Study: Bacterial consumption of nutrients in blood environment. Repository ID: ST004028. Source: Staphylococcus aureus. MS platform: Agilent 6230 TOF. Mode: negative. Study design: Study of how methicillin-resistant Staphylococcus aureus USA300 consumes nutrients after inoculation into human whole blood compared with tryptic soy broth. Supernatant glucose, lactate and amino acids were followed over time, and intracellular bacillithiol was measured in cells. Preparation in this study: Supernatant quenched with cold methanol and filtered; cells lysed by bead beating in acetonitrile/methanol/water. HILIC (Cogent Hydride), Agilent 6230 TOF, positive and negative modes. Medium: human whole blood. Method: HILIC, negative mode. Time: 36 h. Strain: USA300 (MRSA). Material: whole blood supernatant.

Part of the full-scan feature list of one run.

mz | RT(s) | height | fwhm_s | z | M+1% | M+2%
582.846 | 1363 | 1.0e4 | 81 | - | - | -
175.965 | 1363 | 7.1e3 | 24 | - | - | -
344.915 | 1363 | 6.7e3 | 57 | - | - | -
322.918 | 1363 | 6.5e3 | 11 | - | - | -
498.835 | 1363 | 6.4e3 | 8 | - | - | -
90.140 | 1365 | 1.3e4 | 8 | - | - | -
211.955 | 1365 | 1.1e4 | 13 | - | - | -
360.895 | 1365 | 9.6e3 | 62 | 1 | 29 | -
354.920 | 1366 | 1.1e4 | 5 | - | - | -
276.921 | 1366 | 1.0e4 | 13 | - | - | -
344.988 | 1367 | 7.3e3 | 46 | - | - | -
250.959 | 1367 | 6.9e3 | 6 | - | - | -
592.798 | 1367 | 6.2e3 | 84 | - | - | -
1021.652 | 1368 | 1.2e4 | 9 | - | - | -
466.871 | 1368 | 7.9e3 | 28 | - | - | -
281.004 | 1369 | 1.6e4 | 12 | - | - | -
246.941 | 1370 | 6.2e3 | 8 | - | - | -
424.888 | 1371 | 8.9e3 | 10 | - | - | -
268.906 | 1371 | 6.6e3 | 18 | - | - | -
534.859 | 1372 | 9.4e3 | 14 | - | - | -
532.842 | 1373 | 9.1e3 | 20 | - | - | -
452.861 | 1374 | 7.7e3 | 26 | - | - | -
528.835 | 1374 | 6.8e3 | 28 | - | - | -
1022.560 | 1375 | 8.2e3 | 8 | - | - | -
460.857 | 1375 | 7.4e3 | 17 | - | - | -
268.971 | 1375 | 6.2e3 | 8 | - | - | -
283.001 | 1376 | 1.2e4 | 14 | - | - | -
486.866 | 1376 | 1.1e4 | 15 | - | - | -
195.938 | 1377 | 1.2e4 | 118 | - | - | -
590.802 | 1378 | 6.7e3 | 54 | - | - | -
514.838 | 1378 | 6.2e3 | 31 | - | - | -
206.961 | 1380 | 7.3e3 | 25 | - | - | -
250.955 | 1380 | 6.6e3 | 31 | - | - | -
175.966 | 1380 | 6.2e3 | 54 | - | - | -
444.881 | 1381 | 8.5e3 | 14 | - | - | -
236.946 | 1381 | 8.5e3 | 55 | - | - | -
354.920 | 1382 | 1.0e4 | 13 | - | - | -
454.867 | 1383 | 1.1e4 | 60 | - | - | -
258.922 | 1383 | 9.3e3 | 56 | - | - | -
252.926 | 1383 | 8.9e3 | 6 | - | - | -
233.924 | 1383 | 7.3e3 | 97 | - | - | -
534.864 | 1384 | 9.9e3 | 32 | - | - | -
283.939 | 1385 | 6.3e3 | 21 | - | - | -
482.833 | 1386 | 7.0e3 | 14 | - | - | -
128.978 | 1387 | 1.3e4 | 11 | - | - | -
290.932 | 1387 | 1.1e4 | 33 | - | - | -
1038.014 | 1388 | 8.9e3 | 22 | - | - | -
268.903 | 1388 | 6.9e3 | 28 | - | - | -
360.983 | 1388 | 6.3e3 | 58 | - | - | -
582.839 | 1389 | 8.8e3 | 5 | - | - | -
420.854 | 1389 | 8.4e3 | 41 | - | - | -
460.860 | 1390 | 6.9e3 | 15 | - | - | -
612.836 | 1391 | 6.4e3 | 16 | - | - | -
212.955 | 1392 | 1.6e4 | 24 | - | - | -
336.916 | 1392 | 8.2e3 | 13 | - | - | -
268.975 | 1392 | 6.5e3 | 8 | - | - | -
281.005 | 1393 | 1.6e4 | 10 | - | - | -
276.923 | 1393 | 1.0e4 | 38 | - | - | -
311.905 | 1393 | 9.5e3 | 178 | - | - | -
205.961 | 1393 | 9.0e3 | 62 | - | - | -
567.857 | 1393 | 6.5e3 | 13 | - | - | -
536.850 | 1394 | 6.6e3 | 31 | - | - | -
582.851 | 1396 | 1.1e4 | 13 | - | - | -
289.937 | 1396 | 1.1e4 | 14 | - | - | -
252.929 | 1396 | 8.4e3 | 7 | - | - | -
568.857 | 1396 | 7.8e3 | 68 | - | - | -
205.964 | 1396 | 7.2e3 | 6 | - | - | -
306.927 | 1396 | 6.9e3 | 48 | - | - | -
524.825 | 1397 | 7.3e3 | 10 | - | - | -
299.934 | 1399 | 9.7e3 | 474 | - | - | -
424.887 | 1399 | 8.6e3 | 51 | - | - | -
1021.649 | 1401 | 1.2e4 | 7 | - | - | -
568.849 | 1402 | 7.4e3 | 10 | - | - | -
335.931 | 1404 | 1.2e4 | 12 | - | - | -
284.941 | 1404 | 1.2e4 | 43 | - | - | -
443.899 | 1405 | 6.6e3 | 37 | - | - | -
212.953 | 1406 | 1.5e4 | 14 | - | - | -
257.944 | 1406 | 7.1e3 | 21 | - | - | -
422.855 | 1407 | 1.0e4 | 61 | - | - | -
582.847 | 1408 | 1.0e4 | 25 | - | - | -
414.887 | 1408 | 8.6e3 | 36 | - | - | -
444.884 | 1409 | 9.2e3 | 48 | - | - | -
335.928 | 1410 | 1.2e4 | 25 | - | - | -
482.841 | 1410 | 6.4e3 | 20 | - | - | -
580.787 | 1411 | 6.3e3 | 28 | - | - | -
534.866 | 1412 | 1.0e4 | 31 | - | - | -
250.955 | 1412 | 6.6e3 | 9 | - | - | -
1021.635 | 1415 | 1.2e4 | 11 | - | - | -
195.937 | 1415 | 1.2e4 | 14 | - | - | -
294.946 | 1415 | 8.5e3 | 78 | - | - | -
532.834 | 1416 | 7.2e3 | 8 | - | - | -
600.805 | 1416 | 6.3e3 | 35 | - | - | -
354.919 | 1417 | 1.1e4 | 21 | - | - | -
289.933 | 1417 | 9.9e3 | 12 | - | - | -
360.897 | 1417 | 9.7e3 | 7 | - | - | -
289.938 | 1419 | 9.9e3 | 28 | - | - | -
360.981 | 1419 | 6.3e3 | 31 | - | - | -
252.923 | 1420 | 8.2e3 | 19 | - | - | -
438.877 | 1422 | 1.2e4 | 19 | - | - | -
90.143 | 1423 | 1.4e4 | 10 | - | - | -
360.891 | 1423 | 9.7e3 | 7 | - | - | -
452.861 | 1423 | 7.9e3 | 32 | - | - | -
420.854 | 1424 | 8.0e3 | 8 | - | - | -
111.874 | 1425 | 1.1e4 | 6 | - | - | -
414.889 | 1426 | 8.6e3 | 18 | - | - | -
548.841 | 1427 | 7.0e3 | 6 | - | - | -
252.927 | 1431 | 9.2e3 | 19 | - | - | -
354.916 | 1432 | 1.0e4 | 11 | - | - | -
366.914 | 1434 | 2.3e4 | 8 | - | - | -
311.907 | 1436 | 7.3e3 | 11 | - | - | -
498.833 | 1436 | 6.5e3 | 6 | - | - | -
